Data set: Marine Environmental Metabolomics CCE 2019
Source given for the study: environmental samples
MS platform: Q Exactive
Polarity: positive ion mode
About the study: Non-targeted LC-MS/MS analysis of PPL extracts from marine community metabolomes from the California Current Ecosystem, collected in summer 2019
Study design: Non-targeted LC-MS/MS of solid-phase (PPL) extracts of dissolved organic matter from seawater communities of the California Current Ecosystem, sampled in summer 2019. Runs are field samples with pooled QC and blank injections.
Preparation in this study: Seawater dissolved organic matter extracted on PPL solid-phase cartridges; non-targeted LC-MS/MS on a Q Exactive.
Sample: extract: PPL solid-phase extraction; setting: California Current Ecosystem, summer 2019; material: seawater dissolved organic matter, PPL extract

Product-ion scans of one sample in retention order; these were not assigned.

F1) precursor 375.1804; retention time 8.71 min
| Ion m/z | I |
| --- | --- |
| 107.086 | 23 |
| 145.101 | 19 |
| 311.164 | 20 |
| 311.201 | 21 |
| 329.174 | 20 |
| 339.158 | 19 |
| 339.196 | 22 |
| 357.168 | 29 |
| 357.207 | 34 |
| 375.178 | 100 |

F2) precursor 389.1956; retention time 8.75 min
| Ion m/z | I |
| --- | --- |
| 107.086 | 23 |
| 119.086 | 20 |
| 133.101 | 19 |
| 311.164 | 19 |
| 325.180 | 29 |
| 343.191 | 19 |
| 353.174 | 19 |
| 371.183 | 36 |
| 371.223 | 18 |
| 389.194 | 100 |

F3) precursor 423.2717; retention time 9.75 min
| Ion m/z | I |
| --- | --- |
| 81.071 | 12 |
| 95.086 | 10 |
| 107.086 | 10 |
| 119.086 | 11 |
| 121.101 | 8 |
| 131.086 | 9 |
| 133.102 | 9 |
| 145.101 | 8 |
| 405.203 | 8 |
| 423.271 | 100 |

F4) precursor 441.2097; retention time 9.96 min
| Ion m/z | I |
| --- | --- |
| 81.070 | 68 |
| 93.070 | 62 |
| 95.086 | 63 |
| 105.070 | 71 |
| 109.101 | 70 |
| 119.086 | 93 |
| 121.102 | 78 |
| 161.097 | 64 |
| 171.117 | 61 |
| 381.189 | 100 |

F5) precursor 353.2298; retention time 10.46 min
| Ion m/z | I |
| --- | --- |
| 81.071 | 30 |
| 93.070 | 21 |
| 95.086 | 28 |
| 107.086 | 28 |
| 109.102 | 27 |
| 119.086 | 32 |
| 121.101 | 24 |
| 123.081 | 21 |
| 133.101 | 24 |
| 353.227 | 100 |

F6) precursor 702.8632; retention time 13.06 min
| Ion m/z | I |
| --- | --- |
| 84.081 | 5 |
| 90.977 | 21 |
| 158.964 | 32 |
| 226.952 | 100 |
| 294.939 | 6 |
| 362.927 | 21 |
| 430.918 | 7 |
| 459.144 | 2 |
